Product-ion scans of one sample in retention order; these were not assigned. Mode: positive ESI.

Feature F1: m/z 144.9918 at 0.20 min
1. 84.960/100.0%
2. 85.029/4.9%
3. 86.956/3.5%
4. 98.989/9.3%
5. 101.987/4.8%
6. 102.971/15.0%
7. 104.966/2.5%
8. 110.008/3.8%
9. 122.018/2.2%
10. 125.988/26.0%

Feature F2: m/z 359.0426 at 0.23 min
1. 96.923/9.9%
2. 132.003/3.3%
3. 199.989/13.5%
4. 203.077/3.3%
5. 204.021/4.1%
6. 257.047/6.0%
7. 269.046/18.9%
8. 301.036/16.0%
9. 315.053/3.5%
10. 359.043/100.0%

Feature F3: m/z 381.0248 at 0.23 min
1. 80.949/16.3%
2. 196.862/12.2%
3. 198.858/10.2%
4. 199.989/15.5%
5. 200.863/17.2%
6. 203.054/84.6%
7. 214.893/8.9%
8. 254.819/9.4%
9. 337.043/8.3%
10. 381.026/100.0%

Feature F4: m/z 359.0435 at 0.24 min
1. 132.005/2.8%
2. 175.045/3.4%
3. 199.990/2.8%
4. 204.023/2.8%
5. 255.029/4.7%
6. 269.049/24.5%
7. 301.035/11.0%
8. 315.059/3.1%
9. 316.053/2.8%
10. 359.044/100.0%

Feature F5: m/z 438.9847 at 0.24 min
1. 80.950/9.9%
2. 140.906/4.6%
3. 207.016/5.2%
4. 256.823/5.2%
5. 335.024/4.2%
6. 381.027/16.0%
7. 382.020/7.7%
8. 396.996/8.0%
9. 403.007/100.0%
10. 404.004/14.5%

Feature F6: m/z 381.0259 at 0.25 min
1. 80.949/15.9%
2. 82.946/12.6%
3. 96.924/14.6%
4. 160.032/10.8%
5. 198.863/16.9%
6. 199.989/14.3%
7. 203.053/100.0%
8. 255.029/13.3%
9. 337.050/15.8%
10. 381.026/95.6%

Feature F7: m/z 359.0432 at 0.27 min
1. 134.018/2.4%
2. 199.993/4.7%
3. 204.024/6.5%
4. 257.043/2.8%
5. 269.049/25.8%
6. 287.059/3.1%
7. 299.005/2.5%
8. 301.035/11.6%
9. 315.052/7.6%
10. 359.043/100.0%

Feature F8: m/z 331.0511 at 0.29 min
1. 151.046/4.2%
2. 152.052/3.3%
3. 243.061/7.4%
4. 251.032/4.4%
5. 261.076/5.6%
6. 269.048/8.8%
7. 287.053/22.3%
8. 289.033/5.6%
9. 305.067/15.6%
10. 331.052/100.0%

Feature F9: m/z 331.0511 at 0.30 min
1. 199.077/6.8%
2. 211.065/6.8%
3. 223.046/5.5%
4. 225.057/8.5%
5. 243.066/16.7%
6. 244.065/6.1%
7. 269.041/7.3%
8. 287.052/26.5%
9. 305.066/18.4%
10. 331.052/100.0%

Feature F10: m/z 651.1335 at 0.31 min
1. 255.033/2.4%
2. 269.048/4.4%
3. 315.078/100.0%
4. 316.083/14.0%
5. 357.024/2.6%
6. 359.044/67.6%
7. 360.046/9.1%
8. 381.024/4.6%
9. 403.009/6.2%
10. 651.138/27.2%

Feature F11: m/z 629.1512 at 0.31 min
1. 315.081/16.0%
2. 316.083/2.3%
3. 337.061/100.0%
4. 338.065/12.2%
5. 629.156/12.3%

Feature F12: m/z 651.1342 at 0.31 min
1. 315.079/100.0%
2. 316.082/11.4%
3. 317.082/2.5%
4. 353.022/2.3%
5. 359.043/65.5%
6. 360.051/6.4%
7. 361.052/2.3%
8. 649.104/2.2%
9. 651.136/30.0%

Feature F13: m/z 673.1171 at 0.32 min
1. 203.055/6.1%
2. 315.080/63.9%
3. 316.079/6.5%
4. 337.030/7.8%
5. 337.063/54.3%
6. 338.068/9.6%
7. 381.026/29.8%
8. 382.032/7.6%
9. 403.006/5.3%
10. 673.116/100.0%

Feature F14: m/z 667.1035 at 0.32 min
1. 219.025/5.3%
2. 249.038/5.8%
3. 315.081/74.1%
4. 329.008/4.7%
5. 333.068/5.2%
6. 375.012/100.0%
7. 376.011/13.2%
8. 381.020/6.8%
9. 622.039/14.6%
10. 667.101/81.0%

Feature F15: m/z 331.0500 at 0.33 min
1. 177.134/2.9%
2. 188.028/2.6%
3. 198.018/2.7%
4. 243.062/5.9%
5. 259.075/2.8%
6. 269.046/4.7%
7. 287.057/10.2%
8. 303.050/2.9%
9. 305.068/21.1%
10. 331.052/100.0%

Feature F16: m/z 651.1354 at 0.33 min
1. 255.031/3.2%
2. 269.046/5.9%
3. 315.079/100.0%
4. 316.086/8.3%
5. 317.081/6.9%
6. 337.060/9.6%
7. 359.042/69.3%
8. 360.043/5.8%
9. 375.019/4.7%
10. 651.137/38.2%

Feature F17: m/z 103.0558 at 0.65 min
1. 79.018/5.5%
2. 84.961/13.8%
3. 88.025/13.3%
4. 103.055/100.0%

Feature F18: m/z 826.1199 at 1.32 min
1. 188.070/17.6%
2. 205.098/35.4%
3. 211.131/5.3%
4. 249.071/6.2%
5. 417.915/5.0%
6. 622.032/100.0%
7. 623.035/16.3%
8. 624.038/8.6%
9. 725.316/7.8%
10. 740.399/6.2%

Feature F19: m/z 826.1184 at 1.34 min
1. 188.072/24.6%
2. 189.073/13.6%
3. 205.098/33.9%
4. 249.065/10.0%
5. 349.962/5.9%
6. 622.025/100.0%
7. 623.038/15.6%
8. 629.840/5.6%
9. 644.021/7.3%
10. 781.012/5.2%

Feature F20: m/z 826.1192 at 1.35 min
1. 118.069/3.8%
2. 188.071/12.0%
3. 205.093/22.4%
4. 249.060/5.2%
5. 622.030/100.0%
6. 623.029/9.2%
7. 623.072/7.0%
8. 623.989/5.4%
9. 624.030/5.4%
10. 770.562/4.8%

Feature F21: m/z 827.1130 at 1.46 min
1. 118.061/6.0%
2. 188.071/10.1%
3. 203.054/5.7%
4. 205.097/37.7%
5. 206.102/8.9%
6. 249.058/5.5%
7. 415.980/4.4%
8. 622.031/100.0%
9. 623.034/24.9%
10. 735.002/5.0%

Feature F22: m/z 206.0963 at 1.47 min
1. 118.066/2.7%
2. 132.080/2.1%
3. 144.082/4.4%
4. 146.060/24.8%
5. 159.093/3.9%
6. 170.060/2.0%
7. 188.071/100.0%
8. 189.073/13.4%

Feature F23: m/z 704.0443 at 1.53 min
1. 320.025/4.1%
2. 471.029/3.6%
3. 587.843/5.3%
4. 602.010/4.7%
5. 633.786/3.5%
6. 643.643/4.1%
7. 644.010/100.0%
8. 645.019/32.1%
9. 646.023/8.6%
10. 648.838/4.6%

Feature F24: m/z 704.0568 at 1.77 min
1. 549.000/3.6%
2. 596.743/3.6%
3. 599.979/2.8%
4. 603.832/4.1%
5. 622.036/3.9%
6. 642.778/4.4%
7. 644.012/100.0%
8. 644.939/4.2%
9. 645.012/15.2%
10. 646.020/13.9%

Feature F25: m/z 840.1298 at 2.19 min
1. 224.036/13.5%
2. 482.694/13.8%
3. 482.789/10.0%
4. 628.956/10.6%
5. 644.013/100.0%
6. 678.941/10.3%
7. 713.711/11.6%
8. 764.255/12.9%
9. 785.251/9.3%
10. 826.880/11.3%

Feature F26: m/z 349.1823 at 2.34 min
1. 80.948/5.3%
2. 113.058/4.7%
3. 163.007/3.7%
4. 181.015/4.6%
5. 186.051/5.9%
6. 226.971/3.0%
7. 245.039/3.5%
8. 262.984/8.6%
9. 304.037/3.2%
10. 349.184/100.0%

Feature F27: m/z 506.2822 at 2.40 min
1. 131.080/12.5%
2. 406.437/12.5%
3. 443.769/10.8%
4. 444.277/16.0%
5. 464.247/11.9%
6. 472.743/19.0%
7. 493.023/18.4%
8. 501.774/25.5%
9. 502.283/11.7%
10. 506.281/100.0%

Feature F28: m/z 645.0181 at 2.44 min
1. 232.986/32.2%
2. 398.061/14.2%
3. 419.736/19.1%
4. 423.958/23.0%
5. 462.886/20.8%
6. 486.947/14.2%
7. 489.066/19.1%
8. 502.759/14.8%
9. 621.328/15.3%
10. 645.011/100.0%

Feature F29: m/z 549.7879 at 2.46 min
1. 169.073/5.3%
2. 279.127/5.4%
3. 324.147/20.0%
4. 400.798/5.3%
5. 413.823/4.7%
6. 432.318/7.2%
7. 471.298/7.8%
8. 476.492/5.0%
9. 543.218/6.8%
10. 549.783/100.0%

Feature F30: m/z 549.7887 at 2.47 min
1. 159.096/10.0%
2. 175.120/18.5%
3. 286.175/12.4%
4. 324.142/12.6%
5. 340.935/10.0%
6. 357.131/11.4%
7. 448.955/12.4%
8. 453.194/11.7%
9. 472.747/10.2%
10. 549.787/100.0%

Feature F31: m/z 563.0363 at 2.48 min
1. 175.032/7.7%
2. 293.014/100.0%
3. 294.017/28.8%
4. 295.013/17.4%
5. 315.008/10.5%
6. 315.094/9.1%
7. 344.995/7.7%
8. 426.902/8.4%
9. 479.064/8.1%
10. 486.016/8.4%

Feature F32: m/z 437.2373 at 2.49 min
1. 220.104/7.2%
2. 254.975/11.1%
3. 316.996/6.0%
4. 319.848/5.3%
5. 335.977/9.6%
6. 338.772/5.7%
7. 386.004/5.5%
8. 394.984/7.6%
9. 398.981/5.5%
10. 437.234/100.0%

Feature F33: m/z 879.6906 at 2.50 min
1. 173.129/19.6%
2. 186.083/25.1%
3. 197.042/15.5%
4. 274.094/100.0%
5. 292.106/52.3%
6. 315.000/16.1%
7. 763.391/15.2%
8. 767.150/19.3%
9. 798.673/14.6%
10. 805.568/14.3%

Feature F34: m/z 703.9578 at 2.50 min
1. 186.074/28.7%
2. 201.126/24.3%
3. 204.084/24.5%
4. 205.084/16.4%
5. 274.088/39.4%
6. 292.101/32.1%
7. 293.112/18.8%
8. 607.676/16.9%
9. 644.011/100.0%
10. 645.011/17.5%

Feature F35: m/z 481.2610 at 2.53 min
1. 89.066/3.8%
2. 201.119/3.1%
3. 215.915/3.0%
4. 299.917/3.1%
5. 322.963/3.0%
6. 368.925/3.0%
7. 369.406/4.8%
8. 407.089/3.9%
9. 413.228/3.0%
10. 481.263/100.0%

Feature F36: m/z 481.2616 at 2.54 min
1. 132.101/9.9%
2. 143.032/7.3%
3. 159.092/10.5%
4. 173.128/5.7%
5. 272.042/5.0%
6. 274.094/6.1%
7. 302.859/5.0%
8. 396.928/5.9%
9. 425.686/6.7%
10. 481.262/100.0%

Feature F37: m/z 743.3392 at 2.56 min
1. 214.123/22.6%
2. 483.257/19.4%
3. 504.768/26.3%
4. 616.282/19.8%
5. 651.829/21.2%
6. 737.340/20.3%
7. 738.000/46.6%
8. 738.287/20.3%
9. 740.284/21.2%
10. 743.342/100.0%

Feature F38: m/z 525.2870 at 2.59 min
1. 179.938/4.0%
2. 216.090/5.0%
3. 283.166/5.1%
4. 288.915/4.1%
5. 329.222/4.1%
6. 340.106/5.0%
7. 418.688/3.6%
8. 443.284/4.0%
9. 460.904/4.1%
10. 525.289/100.0%

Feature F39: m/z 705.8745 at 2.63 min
1. 80.951/7.2%
2. 173.129/10.9%
3. 201.122/16.5%
4. 274.087/8.8%
5. 456.751/8.6%
6. 470.769/8.5%
7. 497.773/8.2%
8. 644.010/100.0%
9. 645.000/16.2%
10. 699.301/7.7%

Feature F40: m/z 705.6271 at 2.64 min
1. 201.122/5.4%
2. 420.232/12.2%
3. 529.312/5.6%
4. 586.995/5.0%
5. 594.643/8.8%
6. 644.012/100.0%
7. 645.011/17.4%
8. 686.146/12.1%
9. 703.890/7.5%
10. 705.635/6.2%

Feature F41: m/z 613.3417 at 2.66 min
1. 111.070/5.2%
2. 315.779/6.6%
3. 352.853/6.0%
4. 372.740/5.4%
5. 414.073/5.0%
6. 431.075/5.4%
7. 554.776/5.6%
8. 574.925/6.2%
9. 610.297/5.2%
10. 613.341/100.0%

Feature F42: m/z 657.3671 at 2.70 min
1. 318.872/5.1%
2. 414.821/7.4%
3. 430.775/5.4%
4. 473.189/5.3%
5. 529.896/5.3%
6. 538.943/5.7%
7. 567.932/5.6%
8. 597.333/5.7%
9. 598.105/6.0%
10. 657.368/100.0%

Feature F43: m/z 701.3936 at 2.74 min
1. 204.086/5.6%
2. 274.093/5.3%
3. 404.954/8.1%
4. 472.084/5.5%
5. 603.181/5.9%
6. 644.011/100.0%
7. 645.025/9.3%
8. 692.212/7.5%
9. 698.220/5.6%
10. 701.395/74.1%

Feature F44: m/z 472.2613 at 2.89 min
1. 292.979/9.2%
2. 299.098/6.8%
3. 340.916/8.3%
4. 347.033/10.4%
5. 354.918/8.6%
6. 373.658/10.4%
7. 428.926/7.1%
8. 435.176/5.5%
9. 472.258/100.0%

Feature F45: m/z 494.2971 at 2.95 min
1. 159.088/12.6%
2. 215.142/20.3%
3. 227.136/13.0%
4. 239.183/24.9%
5. 257.187/81.2%
6. 285.182/27.3%
7. 303.193/100.0%
8. 321.204/33.6%
9. 322.212/20.3%
10. 465.113/12.8%

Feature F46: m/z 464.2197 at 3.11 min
1. 256.061/6.2%
2. 271.140/9.7%
3. 271.208/9.0%
4. 288.166/19.0%
5. 297.125/34.2%
6. 298.125/10.9%
7. 325.158/6.8%
8. 335.048/6.4%
9. 381.920/6.2%
10. 464.219/100.0%

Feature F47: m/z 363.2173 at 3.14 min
1. 143.088/7.2%
2. 175.112/9.4%
3. 201.131/7.7%
4. 267.180/13.0%
5. 269.188/11.2%
6. 305.898/6.8%
7. 327.200/17.9%
8. 345.206/10.4%
9. 361.198/14.0%
10. 363.218/100.0%

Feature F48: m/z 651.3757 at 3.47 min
1. 152.082/12.4%
2. 204.087/14.4%
3. 215.175/13.1%
4. 294.213/12.8%
5. 475.342/100.0%
6. 476.340/38.9%
7. 477.347/13.4%
8. 504.527/18.8%
9. 648.270/13.8%
10. 651.367/74.9%

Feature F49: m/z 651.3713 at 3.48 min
1. 192.924/12.7%
2. 398.242/12.1%
3. 400.332/10.2%
4. 429.006/10.2%
5. 442.192/10.2%
6. 475.338/100.0%
7. 476.334/16.1%
8. 581.074/12.1%
9. 605.609/13.3%
10. 651.371/99.7%

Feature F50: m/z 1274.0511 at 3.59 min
1. 1155.750/55.7%
2. 1167.231/57.0%
3. 1178.131/75.9%
4. 1201.801/63.3%
5. 1202.055/94.9%
6. 1223.902/68.4%
7. 1224.280/59.5%
8. 1268.896/58.2%
9. 1269.806/100.0%
10. 1271.737/67.1%

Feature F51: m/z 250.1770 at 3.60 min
1. 111.934/2.4%
2. 177.165/3.9%
3. 179.978/5.6%
4. 209.945/4.6%
5. 212.012/5.6%
6. 212.919/5.3%
7. 217.115/5.6%
8. 241.074/2.8%
9. 250.179/100.0%

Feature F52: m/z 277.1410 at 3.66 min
1. 80.952/7.1%
2. 93.065/7.3%
3. 166.863/6.3%
4. 221.956/6.7%
5. 259.099/6.1%
6. 277.140/100.0%

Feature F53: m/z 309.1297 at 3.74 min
1. 80.952/5.3%
2. 206.928/7.3%
3. 209.076/6.9%
4. 224.046/7.3%
5. 251.080/5.1%
6. 267.101/6.7%
7. 287.119/7.3%
8. 307.159/12.4%
9. 307.184/9.6%
10. 309.129/100.0%

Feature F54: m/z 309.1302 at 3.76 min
1. 123.081/5.7%
2. 186.829/3.9%
3. 225.041/5.9%
4. 273.182/4.6%
5. 292.258/3.3%
6. 309.130/100.0%

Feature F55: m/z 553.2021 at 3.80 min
1. 181.967/17.4%
2. 214.985/10.6%
3. 249.115/13.7%
4. 331.168/11.2%
5. 349.180/17.1%
6. 377.171/100.0%
7. 378.177/24.5%
8. 449.884/11.8%
9. 474.998/11.8%
10. 553.209/79.2%

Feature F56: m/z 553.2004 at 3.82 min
1. 131.085/13.5%
2. 293.105/10.8%
3. 331.170/23.0%
4. 349.108/16.2%
5. 360.954/16.9%
6. 377.181/33.4%
7. 408.944/10.8%
8. 478.183/15.2%
9. 486.302/11.5%
10. 553.206/100.0%

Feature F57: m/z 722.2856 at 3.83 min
1. 157.852/13.3%
2. 186.092/10.9%
3. 262.933/13.0%
4. 287.143/16.9%
5. 299.138/100.0%
6. 407.134/15.4%
7. 418.139/64.6%
8. 419.146/11.2%
9. 704.291/40.2%
10. 705.262/18.1%

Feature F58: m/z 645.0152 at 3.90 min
1. 120.081/33.6%
2. 151.147/29.0%
3. 362.001/29.8%
4. 388.807/23.7%
5. 455.325/25.9%
6. 557.995/25.9%
7. 602.039/29.8%
8. 605.972/25.2%
9. 607.084/24.4%
10. 645.012/100.0%

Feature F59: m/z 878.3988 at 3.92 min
1. 308.073/2.4%
2. 308.125/100.0%
3. 309.129/20.8%
4. 310.129/3.9%
5. 326.132/11.1%
6. 327.139/2.6%
7. 593.263/17.6%
8. 594.266/8.5%

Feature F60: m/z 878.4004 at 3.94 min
1. 135.000/4.3%
2. 306.770/3.5%
3. 308.126/100.0%
4. 309.130/24.8%
5. 326.137/22.2%
6. 465.262/5.4%
7. 593.264/43.1%
8. 594.274/5.7%
9. 595.264/9.3%
10. 852.199/3.7%

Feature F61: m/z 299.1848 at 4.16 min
1. 196.903/7.0%
2. 233.224/5.0%
3. 253.175/4.6%
4. 257.022/9.0%
5. 258.941/3.7%
6. 282.280/8.3%
7. 282.897/5.3%
8. 299.183/100.0%

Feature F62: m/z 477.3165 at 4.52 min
1. 170.972/13.1%
2. 205.160/11.7%
3. 306.269/11.7%
4. 353.142/12.1%
5. 373.049/14.4%
6. 381.207/12.4%
7. 389.094/11.4%
8. 419.071/11.1%
9. 461.328/16.4%
10. 477.314/100.0%

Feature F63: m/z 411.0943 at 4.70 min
1. 97.102/16.4%
2. 244.909/11.4%
3. 250.205/10.4%
4. 285.966/10.7%
5. 348.797/10.0%
6. 373.287/10.0%
7. 391.326/12.0%
8. 393.287/16.1%
9. 409.229/15.4%
10. 411.096/100.0%

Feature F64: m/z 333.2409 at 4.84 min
1. 144.993/8.9%
2. 167.988/8.6%
3. 260.795/5.1%
4. 295.155/4.9%
5. 309.902/5.4%
6. 333.239/100.0%

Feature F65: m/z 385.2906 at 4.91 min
1. 80.949/7.2%
2. 97.100/6.6%
3. 129.048/6.4%
4. 271.891/6.2%
5. 277.049/6.2%
6. 299.207/8.8%
7. 324.323/8.8%
8. 324.707/6.8%
9. 383.349/6.8%
10. 385.294/100.0%

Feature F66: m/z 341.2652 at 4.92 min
1. 85.102/13.0%
2. 173.132/9.7%
3. 199.158/6.8%
4. 276.928/4.2%
5. 278.245/11.7%
6. 282.835/7.6%
7. 284.298/10.4%
8. 298.283/7.0%
9. 341.264/100.0%

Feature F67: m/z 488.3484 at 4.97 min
1. 179.035/22.7%
2. 299.258/51.3%
3. 336.076/29.3%
4. 422.252/24.0%
5. 449.363/23.3%
6. 467.333/32.7%
7. 471.355/30.7%
8. 472.334/24.0%
9. 485.347/32.0%
10. 488.343/100.0%

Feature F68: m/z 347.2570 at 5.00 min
1. 122.027/8.3%
2. 158.963/6.5%
3. 200.969/6.8%
4. 261.019/13.3%
5. 271.115/7.4%
6. 302.014/8.3%
7. 345.276/12.7%
8. 347.257/100.0%

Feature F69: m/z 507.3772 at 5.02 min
1. 223.126/18.9%
2. 227.122/17.0%
3. 273.251/15.2%
4. 277.083/16.1%
5. 307.320/15.7%
6. 319.221/20.3%
7. 441.268/19.3%
8. 469.409/20.3%
9. 505.348/100.0%
10. 505.397/20.7%

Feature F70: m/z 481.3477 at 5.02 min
1. 147.077/57.9%
2. 202.143/46.1%
3. 245.215/46.1%
4. 259.169/92.1%
5. 291.242/51.3%
6. 295.153/47.4%
7. 307.265/71.1%
8. 329.251/46.1%
9. 339.256/61.8%
10. 479.345/100.0%

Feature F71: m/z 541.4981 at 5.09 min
1. 177.005/10.8%
2. 181.078/13.7%
3. 226.954/12.7%
4. 384.069/10.8%
5. 399.254/10.5%
6. 498.200/11.1%
7. 505.274/11.8%
8. 509.426/10.8%
9. 518.479/11.5%
10. 541.498/100.0%

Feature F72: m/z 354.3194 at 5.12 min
1. 77.007/19.0%
2. 107.965/11.8%
3. 113.076/16.4%
4. 117.076/10.1%
5. 145.109/10.6%
6. 159.123/10.8%
7. 295.277/18.6%
8. 331.302/100.0%
9. 332.307/25.0%
10. 354.318/29.2%

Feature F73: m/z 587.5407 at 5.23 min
1. 199.028/4.2%
2. 406.279/5.6%
3. 469.337/4.0%
4. 473.280/5.6%
5. 548.283/6.7%
6. 550.210/4.6%
7. 560.109/4.3%
8. 566.363/4.3%
9. 571.448/5.0%
10. 587.548/100.0%

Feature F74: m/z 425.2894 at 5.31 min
1. 177.136/12.8%
2. 206.896/6.7%
3. 249.126/10.7%
4. 321.164/6.3%
5. 349.200/6.3%
6. 359.331/13.8%
7. 365.270/6.7%
8. 387.094/7.1%
9. 423.231/6.3%
10. 425.287/100.0%

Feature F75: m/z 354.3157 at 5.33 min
1. 77.008/16.9%
2. 131.088/9.0%
3. 272.256/7.7%
4. 295.286/12.8%
5. 313.295/47.3%
6. 314.292/18.4%
7. 331.306/100.0%
8. 332.308/16.1%
9. 333.305/10.2%
10. 354.317/22.2%

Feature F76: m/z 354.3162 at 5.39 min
1. 99.060/17.1%
2. 101.032/10.5%
3. 114.084/9.7%
4. 131.089/25.0%
5. 295.276/10.7%
6. 313.293/30.7%
7. 331.303/100.0%
8. 332.309/20.4%
9. 349.309/21.5%
10. 354.317/40.6%

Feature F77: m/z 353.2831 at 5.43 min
1. 77.003/33.1%
2. 101.043/17.9%
3. 117.072/17.9%
4. 147.084/29.4%
5. 193.017/20.6%
6. 308.907/28.8%
7. 313.297/25.0%
8. 331.302/100.0%
9. 332.312/27.7%
10. 350.315/23.9%

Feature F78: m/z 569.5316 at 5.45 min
1. 310.320/5.7%
2. 312.312/4.0%
3. 372.194/4.2%
4. 441.257/5.2%
5. 505.448/4.7%
6. 513.282/6.3%
7. 551.519/9.8%
8. 566.577/11.6%
9. 567.383/5.3%
10. 569.534/100.0%

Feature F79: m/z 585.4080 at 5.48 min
1. 177.161/24.0%
2. 275.124/24.7%
3. 361.234/100.0%
4. 425.139/26.0%
5. 449.264/29.4%
6. 524.908/22.6%
7. 530.311/27.4%
8. 583.258/39.7%
9. 583.319/35.6%
10. 585.410/95.2%

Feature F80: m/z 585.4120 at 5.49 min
1. 149.135/31.3%
2. 151.109/38.1%
3. 159.066/39.0%
4. 309.200/31.3%
5. 359.272/33.9%
6. 361.237/100.0%
7. 433.427/32.2%
8. 511.355/35.6%
9. 548.297/33.1%
10. 585.420/45.8%

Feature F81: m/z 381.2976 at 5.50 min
1. 126.967/10.2%
2. 163.154/11.1%
3. 197.062/10.5%
4. 201.015/11.1%
5. 321.323/11.1%
6. 338.343/38.8%
7. 357.198/14.1%
8. 363.194/11.1%
9. 377.715/11.7%
10. 381.292/100.0%

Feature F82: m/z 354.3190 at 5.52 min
1. 77.006/17.8%
2. 83.088/14.1%
3. 95.017/10.3%
4. 131.089/13.7%
5. 151.152/14.2%
6. 313.293/40.9%
7. 331.301/100.0%
8. 332.306/22.1%
9. 349.314/19.4%
10. 354.323/72.6%

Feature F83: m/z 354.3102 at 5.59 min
1. 77.006/15.9%
2. 117.072/12.3%
3. 131.090/20.9%
4. 147.087/12.5%
5. 225.200/16.3%
6. 295.292/13.2%
7. 303.269/13.7%
8. 313.297/46.9%
9. 331.307/100.0%
10. 349.314/25.5%

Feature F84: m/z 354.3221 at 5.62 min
1. 85.102/20.6%
2. 113.081/16.9%
3. 121.068/16.9%
4. 129.071/16.9%
5. 131.089/29.5%
6. 141.109/14.2%
7. 167.123/16.4%
8. 295.281/21.2%
9. 313.293/55.2%
10. 331.302/100.0%

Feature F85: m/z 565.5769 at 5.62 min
1. 281.292/58.7%
2. 282.281/50.4%
3. 284.290/27.3%
4. 299.306/64.0%
5. 309.329/53.7%
6. 310.310/100.0%
7. 327.340/30.6%
8. 339.245/52.5%
9. 350.325/20.2%
10. 563.421/80.2%

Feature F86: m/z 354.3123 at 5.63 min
1. 95.015/17.8%
2. 113.077/37.8%
3. 117.074/17.5%
4. 131.090/15.1%
5. 313.292/51.1%
6. 331.305/100.0%
7. 332.317/20.5%
8. 333.308/15.1%
9. 349.315/18.8%
10. 354.318/62.2%

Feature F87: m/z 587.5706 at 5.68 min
1. 122.087/79.2%
2. 171.116/85.4%
3. 299.089/75.0%
4. 299.143/93.7%
5. 305.178/77.1%
6. 326.861/75.0%
7. 339.244/81.2%
8. 372.275/77.1%
9. 558.028/75.0%
10. 560.565/100.0%

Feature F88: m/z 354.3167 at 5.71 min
1. 75.027/17.7%
2. 117.071/13.8%
3. 125.130/15.2%
4. 147.082/14.6%
5. 179.103/12.6%
6. 295.287/14.3%
7. 296.202/14.3%
8. 331.301/100.0%
9. 337.325/13.2%
10. 354.319/43.8%

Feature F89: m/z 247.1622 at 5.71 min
1. 83.062/11.3%
2. 118.903/9.2%
3. 124.087/100.0%
4. 125.090/10.1%
5. 165.116/11.6%
6. 207.140/6.7%
7. 211.075/10.4%
8. 220.014/9.4%

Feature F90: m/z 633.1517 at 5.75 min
1. 223.063/3.7%
2. 298.089/2.2%
3. 299.080/2.5%
4. 357.066/6.6%
5. 372.114/4.2%
6. 373.105/8.2%
7. 446.124/4.2%
8. 619.343/2.5%
9. 626.062/2.3%
10. 633.152/100.0%

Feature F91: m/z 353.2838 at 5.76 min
1. 99.064/16.0%
2. 113.034/14.8%
3. 131.091/28.0%
4. 141.109/16.0%
5. 216.920/15.2%
6. 245.258/16.5%
7. 251.172/15.6%
8. 313.293/49.0%
9. 331.304/100.0%
10. 332.307/25.1%

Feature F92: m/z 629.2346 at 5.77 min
1. 223.061/6.8%
2. 225.059/7.1%
3. 309.119/6.7%
4. 331.102/100.0%
5. 332.108/20.6%
6. 343.101/38.2%
7. 344.108/9.8%
8. 355.072/13.5%
9. 446.119/5.7%
10. 629.235/63.5%

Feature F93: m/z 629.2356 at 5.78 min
1. 223.061/3.2%
2. 247.163/4.0%
3. 331.102/100.0%
4. 332.104/14.4%
5. 333.106/3.1%
6. 343.101/50.0%
7. 344.104/5.5%
8. 356.074/3.3%
9. 609.396/3.2%
10. 629.236/51.6%

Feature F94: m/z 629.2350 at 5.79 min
1. 278.140/3.4%
2. 331.039/3.3%
3. 331.104/100.0%
4. 332.105/22.8%
5. 343.103/39.2%
6. 344.103/5.5%
7. 345.111/3.3%
8. 371.102/4.0%
9. 627.331/3.3%
10. 629.234/68.8%

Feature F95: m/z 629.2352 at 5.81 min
1. 237.737/8.1%
2. 300.143/8.3%
3. 331.103/85.5%
4. 332.111/19.3%
5. 343.110/32.2%
6. 356.074/8.1%
7. 572.477/7.0%
8. 583.986/7.8%
9. 626.423/8.5%
10. 629.236/100.0%

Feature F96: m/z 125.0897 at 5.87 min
1. 83.061/74.0%
2. 110.953/15.3%
3. 115.966/40.0%
4. 123.078/18.7%
5. 125.092/100.0%

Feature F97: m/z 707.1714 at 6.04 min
1. 162.049/7.8%
2. 358.064/8.0%
3. 368.292/6.6%
4. 431.088/9.2%
5. 436.314/6.9%
6. 472.975/7.5%
7. 507.287/8.1%
8. 647.546/9.7%
9. 695.183/6.7%
10. 707.170/100.0%

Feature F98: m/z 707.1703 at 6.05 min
1. 223.065/4.6%
2. 281.054/1.9%
3. 357.064/2.8%
4. 358.069/2.0%
5. 372.102/3.0%
6. 373.101/7.1%
7. 377.094/2.5%
8. 431.089/3.0%
9. 445.118/2.7%
10. 707.167/100.0%

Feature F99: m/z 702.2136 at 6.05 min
1. 223.067/44.9%
2. 281.052/32.6%
3. 297.083/52.2%
4. 355.069/100.0%
5. 356.066/31.9%
6. 357.063/30.8%
7. 359.025/40.6%
8. 371.100/84.1%
9. 372.103/42.7%
10. 429.090/62.0%

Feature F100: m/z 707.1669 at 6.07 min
1. 80.950/3.9%
2. 223.061/4.1%
3. 283.042/2.2%
4. 300.077/3.5%
5. 353.802/2.0%
6. 372.091/2.8%
7. 373.108/3.5%
8. 447.118/2.7%
9. 450.114/2.1%
10. 707.172/100.0%

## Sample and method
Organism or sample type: Homo sapiens
Acquired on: maXis
Preparation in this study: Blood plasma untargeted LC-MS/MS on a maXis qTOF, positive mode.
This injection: clinical group: before antibiotics; treatment: probe drugs (omeprazole, dextromethorphan, caffeine, midazolam); time: 360 min after dosing; material: blood plasma; method: LC-MS/MS positive mode maXis
Data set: INN - Drug Metabolism Blood
Accession: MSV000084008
